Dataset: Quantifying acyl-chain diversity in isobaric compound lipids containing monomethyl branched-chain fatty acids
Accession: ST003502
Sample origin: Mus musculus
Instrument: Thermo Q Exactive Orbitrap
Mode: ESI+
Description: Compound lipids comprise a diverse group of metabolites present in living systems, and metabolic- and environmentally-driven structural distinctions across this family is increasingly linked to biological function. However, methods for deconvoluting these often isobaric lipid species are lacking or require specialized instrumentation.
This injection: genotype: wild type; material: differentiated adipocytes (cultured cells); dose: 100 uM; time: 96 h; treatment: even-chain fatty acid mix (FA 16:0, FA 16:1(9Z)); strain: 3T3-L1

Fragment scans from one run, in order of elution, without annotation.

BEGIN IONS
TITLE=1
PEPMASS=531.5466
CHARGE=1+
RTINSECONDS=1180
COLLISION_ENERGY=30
69.8782 14
81.0701 13
82.0650 21
92.0073 36
92.0137 19
105.0001 19
126.1276 16
198.1818 14
254.0363 14
259.3119 122
271.2854 22
271.3110 999
275.7321 14
281.1874 14
289.3215 150
414.1027 15
425.7382 15
449.9338 17
464.5631 15
513.5379 17
END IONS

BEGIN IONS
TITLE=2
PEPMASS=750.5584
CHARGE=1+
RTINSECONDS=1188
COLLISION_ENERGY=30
57.0698 15
71.0855 12
88.1116 999
END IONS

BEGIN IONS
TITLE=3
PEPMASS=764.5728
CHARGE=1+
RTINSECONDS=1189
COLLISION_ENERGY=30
60.0808 47
102.1273 999
END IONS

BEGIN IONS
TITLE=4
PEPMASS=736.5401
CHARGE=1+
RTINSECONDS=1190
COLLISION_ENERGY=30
67.0542 22
74.0962 999
79.0541 18
81.0697 28
91.0541 25
92.0121 14
93.0696 28
95.0854 26
105.0696 19
107.0853 20
117.0696 13
119.0855 16
121.1012 17
131.0851 17
184.0729 97
185.0768 18
280.2993 21
359.2570 45
378.2758 21
439.2004 16
495.2622 45
551.3289 19
END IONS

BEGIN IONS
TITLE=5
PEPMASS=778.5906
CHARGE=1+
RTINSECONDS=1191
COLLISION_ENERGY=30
72.0805 12
74.0962 49
116.1428 999
184.0723 16
637.5267 12
END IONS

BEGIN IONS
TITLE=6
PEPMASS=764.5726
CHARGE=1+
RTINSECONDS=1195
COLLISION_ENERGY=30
60.0809 43
102.1274 999
END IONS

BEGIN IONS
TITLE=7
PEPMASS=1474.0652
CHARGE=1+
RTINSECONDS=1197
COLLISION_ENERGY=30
361.2729 999
362.2721 410
364.2582 355
365.2691 250
387.2904 507
423.0429 261
1088.7955 323
END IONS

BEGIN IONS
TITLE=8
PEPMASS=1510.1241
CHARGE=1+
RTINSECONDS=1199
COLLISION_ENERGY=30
104.7705 15
116.1137 16
124.9993 45
146.9802 22
184.0729 999
255.3545 20
255.3815 19
308.3095 18
355.9557 22
356.0043 20
760.5752 29
1089.0499 21
1090.4641 23
END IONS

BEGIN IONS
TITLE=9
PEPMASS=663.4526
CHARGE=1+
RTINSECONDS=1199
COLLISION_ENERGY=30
55.0266 14
55.0296 44
57.0700 56
92.0097 36
147.1162 14
327.0745 50
383.1395 195
439.2004 502
495.2644 999
551.3267 372
607.3926 100
END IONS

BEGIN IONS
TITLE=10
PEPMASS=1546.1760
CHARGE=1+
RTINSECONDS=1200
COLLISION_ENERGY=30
124.9998 53
184.0730 999
198.0883 19
760.5737 27
786.5897 31
END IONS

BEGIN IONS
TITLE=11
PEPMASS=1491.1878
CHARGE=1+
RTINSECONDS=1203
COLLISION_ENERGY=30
124.9996 50
174.1366 17
184.0729 999
185.0780 17
760.5839 19
950.9951 19
END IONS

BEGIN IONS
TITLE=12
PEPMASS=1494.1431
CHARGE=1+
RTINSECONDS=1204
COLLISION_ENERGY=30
124.9997 54
184.0730 999
185.0769 34
323.9935 18
1091.7610 23
END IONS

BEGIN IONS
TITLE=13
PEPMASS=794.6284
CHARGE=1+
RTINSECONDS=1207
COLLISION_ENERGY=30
57.0698 13
60.0808 15
71.0853 11
81.0696 10
86.0963 63
92.0105 11
93.0696 11
95.0851 13
104.1072 10
124.9995 29
184.0730 999
653.5425 49
END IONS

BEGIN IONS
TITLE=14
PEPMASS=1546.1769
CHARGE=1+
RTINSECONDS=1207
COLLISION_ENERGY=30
107.7973 20
124.9997 68
140.2572 21
141.0361 19
181.7478 18
181.7641 22
184.0729 999
198.0895 21
200.9119 20
245.5730 19
494.7040 24
519.0943 21
570.4008 24
760.5851 32
1347.4399 25
END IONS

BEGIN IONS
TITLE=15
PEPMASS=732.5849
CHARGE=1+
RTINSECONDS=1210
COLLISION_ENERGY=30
60.0808 19
86.0963 76
92.0111 20
124.9993 30
184.0730 999
185.0760 30
END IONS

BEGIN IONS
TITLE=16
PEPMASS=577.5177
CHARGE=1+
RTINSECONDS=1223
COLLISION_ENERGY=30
57.0700 771
69.0697 725
71.0852 934
81.0697 633
83.0851 999
92.0072 891
92.0131 681
95.0854 639
97.1004 457
111.0716 387
128.1213 407
162.1568 428
221.0156 371
246.0225 414
248.8916 428
471.7787 428
577.5217 515
END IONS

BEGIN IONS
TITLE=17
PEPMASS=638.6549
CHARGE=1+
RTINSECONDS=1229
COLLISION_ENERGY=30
60.0808 49
92.0100 15
102.1274 999
282.2789 23
END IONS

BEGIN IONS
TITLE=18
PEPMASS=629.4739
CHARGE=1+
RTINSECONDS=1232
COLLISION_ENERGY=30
54.0815 105
75.0120 111
84.1126 122
92.0080 119
92.0134 116
97.1010 120
353.2662 251
375.2511 142
547.4710 175
629.4687 999
END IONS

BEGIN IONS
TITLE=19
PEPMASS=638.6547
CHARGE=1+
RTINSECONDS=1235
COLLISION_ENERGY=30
60.0809 40
102.1274 999
282.2780 22
END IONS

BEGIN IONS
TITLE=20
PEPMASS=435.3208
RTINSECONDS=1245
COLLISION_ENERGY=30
59.0943 658
63.9946 796
102.1250 906
102.6647 795
103.3120 892
139.3633 890
144.8507 999
180.7637 852
END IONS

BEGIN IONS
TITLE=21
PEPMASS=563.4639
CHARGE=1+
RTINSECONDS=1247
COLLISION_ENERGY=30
88.1112 150
92.0073 312
92.0129 240
120.0385 141
124.1618 201
140.9452 149
535.1414 181
563.4616 999
END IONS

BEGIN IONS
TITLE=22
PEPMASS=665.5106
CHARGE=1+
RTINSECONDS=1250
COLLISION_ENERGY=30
92.0105 182
102.1274 222
130.0153 146
174.8143 177
351.7004 163
387.8405 166
438.9075 150
484.0840 172
497.2755 176
568.6271 161
630.2845 161
665.5057 999
END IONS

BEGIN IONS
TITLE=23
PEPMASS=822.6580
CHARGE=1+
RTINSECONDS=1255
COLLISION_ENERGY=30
86.0959 94
105.0674 25
105.0743 23
108.0640 23
124.9996 26
165.1544 30
184.0728 999
279.2787 27
523.9774 29
810.3676 38
END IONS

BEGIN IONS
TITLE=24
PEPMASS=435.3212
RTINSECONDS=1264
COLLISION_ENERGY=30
53.2404 672
91.5029 644
122.2438 659
141.7371 999
160.0240 682
183.2400 673
313.8084 707
401.8981 794
END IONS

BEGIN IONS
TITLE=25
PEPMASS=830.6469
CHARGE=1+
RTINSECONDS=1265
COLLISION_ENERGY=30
59.1677 179
59.7369 131
66.2155 168
68.1073 157
92.0121 455
102.5727 165
162.5729 173
228.4222 175
534.6589 219
830.6528 999
END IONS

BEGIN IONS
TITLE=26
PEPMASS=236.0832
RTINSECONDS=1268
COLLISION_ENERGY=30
70.2551 59
72.7903 65
74.4625 61
76.4431 64
89.1941 74
90.2279 65
93.1382 66
215.0649 79
236.0834 999
END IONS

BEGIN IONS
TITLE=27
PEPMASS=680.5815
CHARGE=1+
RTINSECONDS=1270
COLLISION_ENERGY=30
61.0416 529
88.1122 649
92.0081 999
92.0125 832
99.9876 539
102.1277 569
132.0324 608
281.8057 595
354.4331 728
363.1043 667
482.5711 681
647.7870 809
END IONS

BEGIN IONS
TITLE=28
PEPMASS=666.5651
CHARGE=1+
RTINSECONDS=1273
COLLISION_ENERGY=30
92.0110 126
102.1274 999
118.0435 85
543.2272 88
END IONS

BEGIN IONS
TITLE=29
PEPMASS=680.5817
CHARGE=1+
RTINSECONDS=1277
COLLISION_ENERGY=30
88.1117 490
92.0081 999
92.0126 443
120.9935 379
160.0586 427
272.2350 558
395.3303 426
469.5012 416
END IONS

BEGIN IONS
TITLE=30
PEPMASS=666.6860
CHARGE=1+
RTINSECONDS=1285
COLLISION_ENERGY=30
60.0808 38
102.1273 999
282.2790 13
310.3089 10
END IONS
